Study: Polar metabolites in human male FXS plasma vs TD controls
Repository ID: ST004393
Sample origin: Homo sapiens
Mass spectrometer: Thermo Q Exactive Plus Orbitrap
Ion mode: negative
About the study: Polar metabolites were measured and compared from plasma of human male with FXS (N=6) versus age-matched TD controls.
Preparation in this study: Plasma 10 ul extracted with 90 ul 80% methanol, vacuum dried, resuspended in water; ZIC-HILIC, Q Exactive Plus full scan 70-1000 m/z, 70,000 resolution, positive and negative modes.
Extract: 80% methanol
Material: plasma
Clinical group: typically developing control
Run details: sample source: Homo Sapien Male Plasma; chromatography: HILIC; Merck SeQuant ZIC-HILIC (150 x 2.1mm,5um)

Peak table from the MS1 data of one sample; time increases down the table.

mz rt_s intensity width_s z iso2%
228.915 573 7.3e4 72 - -
333.060 573 9.8e4 10 1 -
118.050 574 1.0e5 55 - -
158.035 574 1.0e5 7 - -
135.030 574 1.0e5 6 - -
155.035 574 9.7e4 7 - -
169.051 574 7.3e4 6 - -
133.008 574 7.2e4 6 - -
342.000 576 8.8e5 4 - -
335.048 576 6.5e5 6 - -
145.061 576 5.2e5 6 - -
352.997 576 3.9e5 4 - -
261.073 576 3.6e5 16 - -
288.909 576 2.7e5 83 - -
105.018 576 2.7e5 40 - -
124.006 576 2.3e5 63 - -
110.975 576 2.0e5 122 - -
354.994 576 1.9e5 4 - -
209.934 576 1.8e5 14 - -
347.003 576 1.7e5 4 - -
136.990 576 1.6e5 6 - -
135.970 576 1.5e5 180 - -
236.988 576 1.5e5 10 - -
181.071 576 1.5e5 62 - -
191.093 576 1.1e5 17 - -
377.086 576 1.0e5 7 - -
148.014 576 9.2e4 105 - -
287.912 576 9.0e4 81 - -
151.061 576 8.8e4 7 - -
247.094 576 7.0e4 4 - -
163.024 577 1.9e5 19 - -
72.992 577 1.6e5 37 - -
182.996 577 1.4e5 24 - -
221.060 577 7.9e4 13 - -
149.046 580 3.1e5 26 - -
94.003 580 9.8e4 9 - -
172.969 580 9.2e4 6 - -
137.046 580 7.4e4 9 - -
118.040 582 8.4e5 19 - -
157.051 582 8.1e5 9 1 -
91.029 582 7.9e5 26 - -
133.051 582 7.0e5 9 - -
130.040 582 6.4e5 19 - -
175.062 582 4.5e5 9 - -
187.062 582 3.3e5 16 - -
144.056 582 3.2e5 6 - -
172.062 582 3.2e5 19 - -
154.061 582 3.0e5 95 - -
119.024 582 2.9e5 9 - -
133.040 582 2.8e5 7 - -
213.089 582 2.6e5 4 - -
184.062 582 2.5e5 9 - -
116.024 582 2.4e5 14 - -
214.073 582 2.3e5 17 - -
201.078 582 2.0e5 16 - -
174.066 582 2.0e5 6 - -
221.012 582 1.9e5 10 - -
158.046 582 1.8e5 19 - -
165.018 582 1.7e5 69 - -
196.062 582 1.7e5 16 - -
156.056 582 1.6e5 7 - -
176.001 582 1.5e5 10 - -
89.013 582 1.4e5 10 - -
158.071 582 1.4e5 6 - -
199.062 582 1.3e5 16 - -
150.030 582 1.3e5 9 - -
200.057 582 1.2e5 17 - -
147.055 582 1.2e5 17 - -
191.057 582 1.2e5 19 - -
199.073 582 1.1e5 7 - -
169.051 582 1.1e5 7 - -
217.072 582 1.0e5 9 - -
203.093 582 9.7e4 9 - -
176.057 582 9.0e4 9 - -
177.041 582 8.7e4 9 - -
94.987 582 7.9e4 13 - -
212.057 582 7.8e4 7 - -
215.093 582 7.5e4 9 - -
258.921 582 7.1e4 110 - -
231.088 582 7.1e4 4 - -
152.001 583 4.7e5 37 - -
94.976 583 2.0e5 9 - -
172.949 583 1.5e5 12 - -
134.960 583 8.7e4 40 - -
401.070 585 1.1e5 12 1 -
110.043 585 9.4e4 14 - -
308.099 585 9.0e4 11 - -
311.902 586 2.7e5 69 - -
136.935 586 7.7e4 23 - -
172.969 586 7.2e4 6 - -
87.007 587 6.8e5 10 - -
156.943 587 5.2e5 85 - -
78.966 587 3.7e5 30 - -
172.964 587 1.3e5 12 - -
364.889 587 1.2e5 81 - -
261.008 587 1.1e5 16 - -
430.836 587 9.1e4 81 - -
162.959 587 7.5e4 17 - -
193.091 587 6.9e4 32 - -
77.968 589 4.5e5 73 - -
